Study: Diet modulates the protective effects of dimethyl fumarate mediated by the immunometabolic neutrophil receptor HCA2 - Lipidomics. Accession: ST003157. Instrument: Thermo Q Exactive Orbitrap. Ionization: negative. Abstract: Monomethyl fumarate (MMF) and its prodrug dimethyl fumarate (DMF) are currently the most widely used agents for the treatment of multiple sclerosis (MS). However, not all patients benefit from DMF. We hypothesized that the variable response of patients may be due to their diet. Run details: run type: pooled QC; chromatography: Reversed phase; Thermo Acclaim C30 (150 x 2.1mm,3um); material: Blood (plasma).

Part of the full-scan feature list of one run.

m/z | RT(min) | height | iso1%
1001.591 | 13.08 | 1.4e5 | -
2816.735 | 13.08 | 1.2e5 | -
1974.171 | 13.08 | 9.3e4 | 86
2038.090 | 13.08 | 8.9e4 | 109
1951.118 | 13.08 | 7.3e4 | -
572.432 | 13.13 | 5.0e5 | 43
1114.513 | 13.13 | 3.7e5 | 70
1960.149 | 13.13 | 3.5e5 | 113
908.640 | 13.13 | 3.2e5 | 63
1182.501 | 13.13 | 2.4e5 | -
1050.586 | 13.13 | 2.2e5 | 54
1127.610 | 13.13 | 2.2e5 | 61
1118.575 | 13.13 | 2.0e5 | 45
1026.544 | 13.13 | 1.9e5 | 66
2028.137 | 13.13 | 1.8e5 | 108
1094.528 | 13.13 | 1.7e5 | 57
1195.600 | 13.13 | 1.5e5 | -
1186.564 | 13.13 | 1.4e5 | 61
1053.559 | 13.13 | 1.4e5 | -
1098.541 | 13.13 | 1.3e5 | 56
1162.516 | 13.13 | 1.2e5 | -
2096.123 | 13.13 | 1.1e5 | 152
1012.610 | 13.13 | 9.5e4 | -
1984.213 | 13.13 | 9.0e4 | -
1166.530 | 13.13 | 8.8e4 | -
1240.533 | 13.18 | 4.4e5 | 55
1308.521 | 13.18 | 2.2e5 | 66
1376.509 | 13.18 | 1.6e5 | -
1250.485 | 13.18 | 1.5e5 | 63
1121.547 | 13.18 | 1.0e5 | -
1318.475 | 13.18 | 9.8e4 | 66
1254.552 | 13.18 | 9.7e4 | -
1189.536 | 13.18 | 8.0e4 | -
1386.463 | 13.18 | 7.2e4 | -
1230.503 | 13.18 | 7.0e4 | -
1264.507 | 13.18 | 6.4e4 | -
1148.586 | 13.18 | 5.7e4 | -
1302.503 | 13.18 | 5.4e4 | -
1234.517 | 13.18 | 4.6e4 | -
1328.435 | 13.18 | 4.4e4 | -
780.638 | 13.23 | 4.2e5 | 53
860.584 | 13.23 | 3.5e5 | 57
1211.803 | 13.23 | 1.9e5 | 55
1646.231 | 13.23 | 1.0e5 | -
1165.795 | 13.23 | 1.0e5 | 70
718.541 | 13.23 | 9.6e4 | -
1549.882 | 13.23 | 6.7e4 | 126
709.554 | 13.23 | 6.3e4 | -
658.396 | 13.23 | 4.3e4 | -
1782.205 | 13.27 | 9.8e4 | -
1851.198 | 13.27 | 6.8e4 | -
928.571 | 13.27 | 6.3e4 | -
818.624 | 13.27 | 5.9e4 | -
1073.547 | 13.27 | 4.9e4 | -
1986.170 | 13.27 | 4.8e4 | 124
896.641 | 13.27 | 3.6e4 | -
1209.525 | 13.27 | 3.1e4 | -
798.605 | 13.31 | 4.5e5 | 52
796.550 | 13.31 | 3.4e5 | 45
866.630 | 13.31 | 2.7e5 | 58
950.614 | 13.31 | 2.2e5 | 53
864.537 | 13.31 | 1.4e5 | 47
912.539 | 13.31 | 1.2e5 | 52
932.526 | 13.31 | 1.2e5 | 47
1714.218 | 13.31 | 1.0e5 | -
1000.513 | 13.31 | 8.0e4 | -
869.615 | 13.31 | 7.3e4 | -
1617.255 | 13.31 | 5.8e4 | 68
1052.552 | 13.31 | 5.8e4 | -
1918.175 | 13.31 | 5.8e4 | -
1068.500 | 13.31 | 5.7e4 | -
1445.503 | 13.31 | 5.7e4 | -
1154.579 | 13.31 | 5.4e4 | -
1076.607 | 13.31 | 5.4e4 | -
1920.186 | 13.31 | 5.3e4 | -
1325.509 | 13.31 | 4.7e4 | -
1686.252 | 13.31 | 4.7e4 | -
1753.229 | 13.31 | 4.7e4 | 105
1144.596 | 13.31 | 4.7e4 | -
2054.157 | 13.31 | 4.2e4 | -
1212.584 | 13.31 | 4.1e4 | -
1323.547 | 13.31 | 3.9e4 | -
955.592 | 13.31 | 3.6e4 | -
934.617 | 13.31 | 3.4e4 | -
1366.481 | 13.31 | 3.2e4 | -
1011.594 | 13.31 | 3.1e4 | -
769.625 | 13.34 | 4.8e5 | 49
1062.590 | 13.34 | 3.9e5 | 58
965.623 | 13.34 | 3.6e5 | 57
1130.577 | 13.34 | 2.8e5 | 54
1033.610 | 13.34 | 2.5e5 | 51
844.551 | 13.34 | 2.1e5 | 62
1198.566 | 13.34 | 1.9e5 | -
790.601 | 13.34 | 1.8e5 | 39
1101.598 | 13.34 | 1.8e5 | 52
1018.605 | 13.34 | 1.2e5 | 71
1169.586 | 13.34 | 1.1e5 | 49
1086.593 | 13.34 | 8.5e4 | 53
1237.574 | 13.34 | 8.3e4 | -
980.526 | 13.34 | 8.3e4 | -
872.643 | 13.34 | 7.7e4 | -
898.584 | 13.34 | 7.0e4 | 49
771.577 | 13.34 | 6.4e4 | -
1257.521 | 13.34 | 6.0e4 | -
916.582 | 13.34 | 5.9e4 | -
848.595 | 13.34 | 5.7e4 | -
1305.561 | 13.34 | 5.7e4 | 61
819.621 | 13.34 | 5.3e4 | -
1008.620 | 13.34 | 4.8e4 | -
940.631 | 13.34 | 4.7e4 | -
822.610 | 13.34 | 4.4e4 | -
1188.530 | 13.34 | 4.3e4 | -
1147.567 | 13.34 | 3.9e4 | -
1222.563 | 13.34 | 3.8e4 | -
1513.492 | 13.34 | 3.7e4 | -
1580.476 | 13.34 | 3.6e4 | -
1124.560 | 13.34 | 3.6e4 | -
1373.549 | 13.34 | 3.6e4 | -
1393.499 | 13.34 | 3.4e4 | -
827.569 | 13.34 | 3.4e4 | -
429.152 | 13.34 | 3.1e4 | -
777.475 | 13.39 | 1.4e5 | 57
767.446 | 13.39 | 1.3e5 | 45
878.408 | 13.39 | 1.1e5 | -
1140.531 | 13.39 | 6.1e4 | 57
1004.555 | 13.39 | 5.5e4 | -
868.379 | 13.39 | 5.5e4 | -
1208.520 | 13.39 | 5.0e4 | -
1276.507 | 13.39 | 4.1e4 | -
1111.558 | 13.39 | 3.3e4 | -
1043.570 | 13.39 | 3.3e4 | -
649.542 | 13.39 | 3.1e4 | -
812.547 | 13.44 | 2.9e5 | 46
880.535 | 13.44 | 1.3e5 | 54
948.522 | 13.44 | 1.1e5 | 52
1016.510 | 13.44 | 9.0e4 | 44
891.605 | 13.44 | 6.3e4 | 61
1084.497 | 13.44 | 6.1e4 | 43
757.417 | 13.44 | 4.9e4 | -
881.682 | 13.44 | 4.0e4 | -
1152.487 | 13.44 | 3.7e4 | -
975.583 | 13.44 | 3.6e4 | -
824.622 | 13.47 | 4.9e4 | 55
1220.473 | 13.47 | 3.7e4 | -
1468.896 | 13.50 | 3.9e5 | 84
1456.895 | 13.50 | 1.6e5 | 83
790.579 | 13.50 | 6.7e4 | 54
1536.881 | 13.50 | 5.6e4 | 90
838.601 | 13.54 | 2.0e5 | 48
1381.864 | 13.54 | 1.0e5 | 68
722.517 | 13.54 | 9.5e4 | 41
940.686 | 13.54 | 5.5e4 | 58
906.588 | 13.54 | 4.9e4 | 49
842.633 | 13.56 | 4.0e5 | 47
869.652 | 13.56 | 2.8e5 | 44
920.650 | 13.56 | 2.3e5 | 54
1494.911 | 13.56 | 1.8e5 | 94
868.649 | 13.56 | 1.8e5 | -
1449.850 | 13.56 | 6.0e4 | 67
988.637 | 13.56 | 5.7e4 | 58
812.586 | 13.56 | 5.5e4 | 47
896.688 | 13.56 | 5.1e4 | 68
974.576 | 13.56 | 4.4e4 | -
1562.898 | 13.56 | 3.4e4 | 93
934.662 | 13.56 | 3.3e4 | 77
665.368 | 13.59 | 3.7e4 | -
786.570 | 13.62 | 1.5e5 | 44
529.465 | 13.62 | 7.6e4 | 39
894.666 | 13.62 | 5.6e4 | 57
612.561 | 13.62 | 4.8e4 | 42
916.651 | 13.66 | 5.5e4 | 61
764.564 | 13.68 | 1.1e5 | 51
1034.741 | 13.68 | 8.2e4 | 69
1470.518 | 13.68 | 4.9e4 | 77
1334.540 | 13.71 | 8.7e4 | 75
599.532 | 13.71 | 6.9e4 | -
875.620 | 13.71 | 3.4e4 | -
1079.581 | 13.71 | 3.3e4 | -
862.601 | 13.75 | 3.5e5 | 54
609.561 | 13.75 | 2.6e5 | 43
1266.552 | 13.75 | 1.4e5 | 67
626.551 | 13.75 | 1.2e5 | 44
563.555 | 13.75 | 1.1e5 | 37
1199.569 | 13.75 | 1.1e5 | 39
794.576 | 13.75 | 9.5e4 | 46
1402.528 | 13.75 | 7.4e4 | 52
930.590 | 13.75 | 6.8e4 | 54
805.648 | 13.75 | 4.3e4 | -
1538.503 | 13.75 | 4.0e4 | 65
998.579 | 13.75 | 3.7e4 | 54
1066.567 | 13.75 | 3.5e4 | 58
800.612 | 13.75 | 3.4e4 | -
1256.519 | 13.75 | 3.3e4 | -
1215.555 | 13.77 | 3.4e4 | -
870.626 | 13.80 | 1.0e5 | 56
943.677 | 13.80 | 6.2e4 | 59
1011.666 | 13.80 | 4.2e4 | 54
875.691 | 13.83 | 2.9e5 | 58
904.573 | 13.83 | 1.1e5 | 59
1251.589 | 13.83 | 7.5e4 | 57
972.561 | 13.83 | 6.3e4 | 48
1040.550 | 13.83 | 4.8e4 | 52
958.620 | 13.83 | 4.1e4 | 54
1355.846 | 13.83 | 4.0e4 | 77
896.641 | 13.83 | 3.5e4 | -
1108.537 | 13.83 | 3.2e4 | -
826.646 | 13.87 | 4.6e5 | 51
783.642 | 13.87 | 3.5e5 | 50
780.640 | 13.87 | 2.4e5 | 47
890.633 | 13.87 | 2.3e5 | 51
754.579 | 13.87 | 1.5e5 | 45
1183.603 | 13.87 | 1.2e5 | 57
816.617 | 13.87 | 8.3e4 | 59
1646.981 | 13.87 | 6.9e4 | 101
636.597 | 13.87 | 6.6e4 | 47
894.629 | 13.87 | 5.0e4 | 55
682.602 | 13.87 | 4.9e4 | -
1469.089 | 13.87 | 4.8e4 | -
1387.874 | 13.87 | 4.5e4 | 77
994.907 | 13.87 | 4.2e4 | 58
1510.903 | 13.87 | 3.7e4 | 115
1028.903 | 13.87 | 3.7e4 | 87
989.595 | 13.87 | 3.3e4 | -
911.653 | 13.91 | 5.5e5 | 52
1604.869 | 13.91 | 4.9e5 | 81
979.640 | 13.91 | 3.1e5 | 57
1047.628 | 13.91 | 2.1e5 | 57
1469.394 | 13.91 | 7.2e4 | -
1503.388 | 13.91 | 5.8e4 | -
926.919 | 13.91 | 5.8e4 | 82
1550.897 | 13.91 | 5.3e4 | 97
1537.383 | 13.91 | 5.1e4 | -
960.913 | 13.91 | 5.1e4 | 80
1571.374 | 13.91 | 4.8e4 | -
892.925 | 13.91 | 4.5e4 | 91
993.656 | 13.91 | 4.3e4 | 62
1522.809 | 13.91 | 4.0e4 | -
822.569 | 13.91 | 3.3e4 | -
610.581 | 13.93 | 2.2e5 | 46
1672.858 | 13.93 | 2.1e5 | 94
956.671 | 13.93 | 2.1e5 | 58
878.654 | 13.93 | 2.0e5 | 54
1115.615 | 13.93 | 1.6e5 | 54
656.587 | 13.93 | 1.6e5 | 42
1008.724 | 13.93 | 1.5e5 | 51
905.673 | 13.93 | 1.4e5 | 49
1740.848 | 13.93 | 8.5e4 | 88
925.668 | 13.93 | 6.4e4 | -
962.720 | 13.93 | 6.3e4 | 62
1024.660 | 13.93 | 6.3e4 | 60
932.710 | 13.93 | 5.5e4 | 52
1319.578 | 13.93 | 5.0e4 | 68
1061.641 | 13.93 | 4.6e4 | 56
646.558 | 13.93 | 4.5e4 | -
1808.832 | 13.93 | 4.4e4 | 88
1076.712 | 13.93 | 4.2e4 | 55
1387.566 | 13.93 | 3.9e4 | -
1686.877 | 13.93 | 3.6e4 | 67
1618.888 | 13.93 | 3.6e4 | 83
1136.861 | 13.93 | 3.3e4 | -
1197.620 | 13.93 | 3.2e4 | -
1129.630 | 13.93 | 3.1e4 | -
762.569 | 13.93 | 3.1e4 | -
857.680 | 13.97 | 2.2e5 | 47
1452.901 | 13.97 | 8.4e4 | 79
673.577 | 13.97 | 5.0e4 | -
1219.810 | 14.02 | 3.8e4 | 110
846.568 | 14.05 | 1.8e5 | 52
788.586 | 14.05 | 1.7e5 | 53
849.675 | 14.05 | 1.5e5 | 54
896.585 | 14.05 | 6.1e4 | 43
706.531 | 14.05 | 3.9e4 | 64
828.598 | 14.07 | 2.5e5 | 50
1500.922 | 14.07 | 1.7e5 | 85
914.557 | 14.07 | 1.2e5 | 45
820.613 | 14.07 | 1.2e5 | 52
873.678 | 14.07 | 9.2e4 | 67
982.545 | 14.07 | 8.5e4 | 55
918.665 | 14.07 | 7.3e4 | 57
1050.532 | 14.07 | 6.4e4 | 55
1118.519 | 14.07 | 3.8e4 | 74
740.565 | 14.07 | 3.2e4 | 47
1186.507 | 14.07 | 3.2e4 | 52
917.661 | 14.07 | 3.2e4 | -
964.574 | 14.07 | 3.1e4 | 73
864.617 | 14.11 | 7.2e4 | 52
862.669 | 14.14 | 3.4e5 | 50
752.565 | 14.14 | 1.9e5 | 49
766.580 | 14.14 | 1.3e5 | 41
930.657 | 14.14 | 1.0e5 | 57
852.637 | 14.14 | 8.4e4 | 53
1265.817 | 14.14 | 6.4e4 | 71
936.636 | 14.14 | 4.0e4 | 44
820.554 | 14.14 | 3.5e4 | 54
757.627 | 14.17 | 1.1e5 | 43
1089.603 | 14.17 | 6.1e4 | 49
998.644 | 14.17 | 3.5e4 | -
708.619 | 14.17 | 3.2e4 | -
1021.615 | 14.20 | 8.1e4 | 45
662.613 | 14.20 | 4.9e4 | 41
1157.590 | 14.20 | 4.6e4 | 50
1178.785 | 14.20 | 3.6e4 | 65
1225.578 | 14.20 | 3.5e4 | 61
812.586 | 14.24 | 1.4e5 | 49
953.628 | 14.24 | 1.0e5 | 52
1088.607 | 14.24 | 4.0e4 | -
880.573 | 14.24 | 3.3e4 | -
1346.479 | 14.24 | 3.2e4 | 86
884.644 | 14.27 | 4.5e5 | 70
870.568 | 14.27 | 3.2e5 | 54
938.556 | 14.27 | 1.7e5 | 57
1006.543 | 14.27 | 1.3e5 | 59
982.604 | 14.27 | 1.2e5 | 51
1074.530 | 14.27 | 1.0e5 | 60
786.606 | 14.27 | 9.4e4 | 51
1142.518 | 14.27 | 7.3e4 | 65
1193.796 | 14.27 | 5.9e4 | 71
1210.504 | 14.27 | 5.2e4 | 77
1278.491 | 14.27 | 4.3e4 | 60
948.511 | 14.27 | 3.6e4 | -
908.646 | 14.30 | 1.2e5 | 59
1050.591 | 14.30 | 1.1e5 | 49
974.577 | 14.30 | 7.9e4 | 55
952.632 | 14.30 | 7.5e4 | -
1118.579 | 14.30 | 7.4e4 | 60
869.685 | 14.30 | 7.2e4 | 57
1020.620 | 14.30 | 5.5e4 | -
1110.552 | 14.30 | 5.2e4 | 45
978.648 | 14.30 | 5.1e4 | -
1254.554 | 14.30 | 4.9e4 | 56
1322.543 | 14.30 | 3.4e4 | 66
840.662 | 14.33 | 4.1e5 | 54
910.659 | 14.33 | 2.5e5 | -
794.656 | 14.33 | 2.0e5 | 49
914.616 | 14.33 | 1.7e5 | 52
906.589 | 14.33 | 1.2e5 | 52
830.634 | 14.33 | 6.4e4 | 50
1186.567 | 14.33 | 6.1e4 | 62
1042.565 | 14.33 | 6.0e4 | 59
1178.541 | 14.33 | 3.6e4 | 59
892.649 | 14.36 | 3.4e5 | 60
940.676 | 14.36 | 1.7e5 | 50
889.679 | 14.36 | 1.0e5 | 58
864.661 | 14.36 | 6.7e4 | 50
1179.817 | 14.36 | 6.6e4 | 61
960.637 | 14.36 | 6.1e4 | 65
578.872 | 14.36 | 5.2e4 | -
1028.626 | 14.36 | 4.2e4 | 58
1046.638 | 14.36 | 3.4e4 | -
854.676 | 14.36 | 3.4e4 | -
537.903 | 14.36 | 3.4e4 | -
605.891 | 14.36 | 3.3e4 | -
1390.532 | 14.36 | 3.2e4 | 62
673.879 | 14.36 | 3.2e4 | -
826.683 | 14.39 | 5.1e5 | 54
1225.821 | 14.39 | 9.2e4 | 73
1008.665 | 14.39 | 5.3e4 | 54
716.528 | 14.39 | 3.8e4 | -
724.877 | 14.44 | 1.4e5 | -
738.892 | 14.44 | 7.3e4 | -
714.848 | 14.44 | 4.5e4 | -
655.339 | 14.47 | 4.3e5 | 38
866.633 | 14.47 | 2.6e5 | 61
848.583 | 14.47 | 2.5e5 | 49
689.412 | 14.47 | 2.0e5 | 40
679.383 | 14.47 | 1.6e5 | 46
734.446 | 14.47 | 1.5e5 | 47
720.395 | 14.47 | 1.5e5 | 47
692.386 | 14.47 | 1.2e5 | 40
710.365 | 14.47 | 1.2e5 | 49
602.916 | 14.47 | 1.2e5 | -
984.561 | 14.47 | 1.0e5 | 51
702.548 | 14.47 | 7.7e4 | 51
663.372 | 14.47 | 7.5e4 | -
1120.535 | 14.47 | 6.7e4 | 52
673.400 | 14.47 | 6.4e4 | -
724.418 | 14.47 | 5.8e4 | -
682.358 | 14.47 | 5.8e4 | -
592.461 | 14.47 | 4.0e4 | -
680.860 | 14.47 | 3.6e4 | -
520.912 | 14.50 | 2.1e5 | 9
656.889 | 14.50 | 1.8e5 | 12
916.572 | 14.50 | 1.3e5 | 48
452.925 | 14.50 | 8.2e4 | -
1052.547 | 14.50 | 8.1e4 | 46
670.904 | 14.50 | 8.0e4 | -
311.203 | 14.50 | 7.5e4 | 28
742.580 | 14.50 | 6.7e4 | 53
316.949 | 14.50 | 6.1e4 | -
646.860 | 14.50 | 5.1e4 | -
1188.521 | 14.50 | 4.8e4 | 59
928.840 | 14.50 | 4.0e4 | -
874.867 | 14.50 | 3.8e4 | -
934.621 | 14.50 | 3.8e4 | 60
1256.506 | 14.50 | 3.3e4 | 49
466.940 | 14.50 | 3.2e4 | -
782.836 | 14.50 | 3.1e4 | -
814.645 | 14.54 | 3.2e5 | 58
754.579 | 14.54 | 2.8e5 | 44
588.901 | 14.54 | 2.7e5 | 10
